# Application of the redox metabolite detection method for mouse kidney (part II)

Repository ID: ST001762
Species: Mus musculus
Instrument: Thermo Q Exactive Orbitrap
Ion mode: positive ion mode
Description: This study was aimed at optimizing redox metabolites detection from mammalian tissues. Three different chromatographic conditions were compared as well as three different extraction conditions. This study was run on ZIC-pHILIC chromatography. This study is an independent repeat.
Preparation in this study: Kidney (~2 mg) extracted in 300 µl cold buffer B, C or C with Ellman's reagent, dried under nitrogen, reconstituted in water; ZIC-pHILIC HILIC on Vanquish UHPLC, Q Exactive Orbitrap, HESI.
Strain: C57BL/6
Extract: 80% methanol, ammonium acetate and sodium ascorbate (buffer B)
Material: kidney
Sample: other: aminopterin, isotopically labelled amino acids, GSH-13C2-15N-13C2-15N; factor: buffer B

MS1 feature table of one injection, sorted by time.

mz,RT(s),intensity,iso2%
290.179,306,9.8e4,-
201.052,308,4.8e5,-
279.101,308,2.4e5,-
193.101,308,1.4e5,-
117.102,308,1.2e5,-
380.241,308,1.0e5,-
250.086,308,8.7e4,-
421.322,308,8.4e4,-
137.072,308,7.6e4,-
91.769,308,7.5e4,-
247.129,309,4.0e5,-
148.060,309,3.1e5,-
130.122,309,2.8e5,-
303.191,309,2.0e5,-
313.038,309,1.6e5,-
237.105,309,1.2e5,-
292.186,309,1.1e5,-
325.143,309,1.1e5,-
371.315,309,1.1e5,-
121.966,309,1.0e5,-
184.181,309,9.3e4,-
350.326,309,9.1e4,-
119.035,311,6.8e5,-
236.022,311,6.4e5,-
183.101,311,4.4e5,-
239.994,311,2.2e5,-
312.043,311,2.2e5,-
303.071,311,1.7e5,-
252.159,311,1.6e5,-
294.227,311,1.3e5,-
128.953,311,1.2e5,-
162.099,311,1.1e5,-
72.081,311,8.6e4,-
164.037,312,7.6e5,-
181.010,312,7.6e5,-
146.027,312,6.6e5,-
229.118,312,3.9e5,-
210.135,312,3.4e5,-
279.159,312,2.6e5,-
219.174,312,2.2e5,-
159.025,312,1.9e5,-
154.072,312,1.5e5,-
171.100,312,1.4e5,-
272.100,312,1.2e5,-
489.398,312,1.2e5,-
120.066,312,1.2e5,-
241.992,312,1.1e5,-
193.143,312,9.3e4,-
339.030,312,8.6e4,-
115.964,312,8.6e4,-
128.070,312,7.7e4,-
132.102,314,1.1e6,-
344.581,314,2.5e5,-
313.142,314,2.3e5,-
110.035,314,1.8e5,-
143.154,314,1.6e5,-
255.134,314,1.3e5,-
245.186,314,9.9e4,-
322.295,314,9.5e4,-
120.019,314,7.1e4,-
137.088,315,8.5e5,-
137.002,315,7.3e5,-
384.068,315,1.1e5,-
684.202,315,9.0e4,-
317.048,316,3.6e5,-
200.128,316,3.5e5,-
169.097,316,2.3e5,-
363.089,316,1.9e5,-
200.092,316,1.7e5,-
274.081,316,1.3e5,-
225.146,316,1.1e5,-
576.410,316,8.7e4,-
169.134,316,8.5e4,-
213.123,316,6.5e4,-
137.034,318,2.8e5,-
320.206,318,1.9e5,-
138.055,318,1.2e5,-
364.136,318,1.1e5,-
236.112,318,7.9e4,-
333.022,318,7.1e4,-
121.028,319,5.4e5,-
244.111,319,2.3e5,-
159.020,319,1.8e5,-
89.107,319,1.5e5,-
137.028,319,1.3e5,-
196.984,321,3.0e5,-
129.102,321,2.4e5,-
150.112,321,1.4e5,-
137.065,321,1.3e5,-
149.117,321,1.1e5,-
380.043,321,1.0e5,-
196.133,321,9.1e4,-
223.107,321,6.7e4,-
76.461,321,6.7e4,-
197.078,322,3.0e5,-
178.086,322,2.7e5,-
269.110,322,1.1e5,-
90.091,322,7.5e4,-
257.100,322,7.1e4,-
265.140,322,6.9e4,-
296.063,324,4.3e5,-
140.013,324,6.5e4,-
173.092,325,6.0e5,-
228.098,325,3.7e5,-
160.025,325,3.6e5,-
397.159,325,9.1e4,-
234.133,325,8.1e4,-
876.800,325,8.1e4,-
208.191,325,6.6e4,-
115.964,325,6.5e4,-
401.251,327,9.8e5,-
196.060,327,3.9e5,-
448.363,327,3.6e5,-
175.999,327,2.1e5,-
335.006,327,1.5e5,-
122.069,327,9.4e4,-
394.353,327,7.2e4,-
256.097,328,3.2e5,-
269.124,328,1.5e5,-
489.397,328,8.2e4,-
328.175,328,7.9e4,-
177.148,328,6.4e4,-
246.170,328,6.4e4,-
129.066,330,2.4e5,-
275.157,330,1.9e5,-
353.107,330,1.7e5,-
457.080,330,1.5e5,-
209.092,330,1.0e5,-
269.137,330,8.4e4,-
120.102,330,7.4e4,-
710.138,331,3.0e5,-
111.055,331,1.9e5,-
202.155,331,1.5e5,-
144.148,331,1.4e5,-
293.065,331,1.2e5,-
417.124,331,8.6e4,-
337.004,331,8.5e4,-
287.196,333,3.6e5,-
370.233,333,1.9e5,-
261.121,333,1.7e5,-
732.119,333,1.2e5,-
176.066,333,9.9e4,-
784.582,333,8.1e4,-
235.913,333,7.1e4,-
281.085,334,3.5e5,-
226.118,334,3.2e5,-
132.107,334,2.9e5,-
528.245,334,2.1e5,-
297.058,334,1.6e5,-
411.147,334,1.4e5,-
122.075,334,1.4e5,-
84.081,334,1.3e5,-
414.235,334,1.0e5,-
308.097,334,8.0e4,-
136.105,334,7.3e4,-
620.436,334,6.9e4,-
156.077,334,6.6e4,-
145.099,336,2.6e5,-
320.045,336,2.0e5,-
244.129,336,1.8e5,-
195.086,336,1.1e5,-
330.079,336,1.0e5,-
418.137,336,1.0e5,-
158.081,336,8.4e4,-
157.122,336,6.3e4,-
130.159,337,1.1e6,-
170.096,337,8.4e5,-
321.042,337,6.2e5,-
414.177,337,4.3e5,-
419.133,337,3.8e5,-
442.209,337,3.7e5,-
344.118,337,2.4e5,-
337.016,337,1.9e5,-
351.095,337,1.8e5,-
435.107,337,1.2e5,-
138.116,337,1.1e5,-
254.111,337,9.7e4,-
326.181,337,9.2e4,-
168.077,337,9.0e4,-
251.100,337,8.8e4,-
233.915,337,8.8e4,-
117.102,337,8.3e4,-
399.019,337,7.7e4,-
206.040,339,3.8e5,-
234.077,339,3.0e5,-
241.079,339,2.9e5,-
85.028,339,2.7e5,-
180.087,339,2.2e5,-
133.099,339,1.5e5,-
413.181,339,1.4e5,-
572.488,339,1.4e5,-
163.060,339,1.2e5,-
221.092,339,1.2e5,-
262.110,339,1.1e5,-
602.463,339,9.4e4,-
222.014,339,9.4e4,-
151.112,339,8.9e4,-
206.067,339,8.6e4,-
242.150,339,8.1e4,-
443.082,340,5.7e5,-
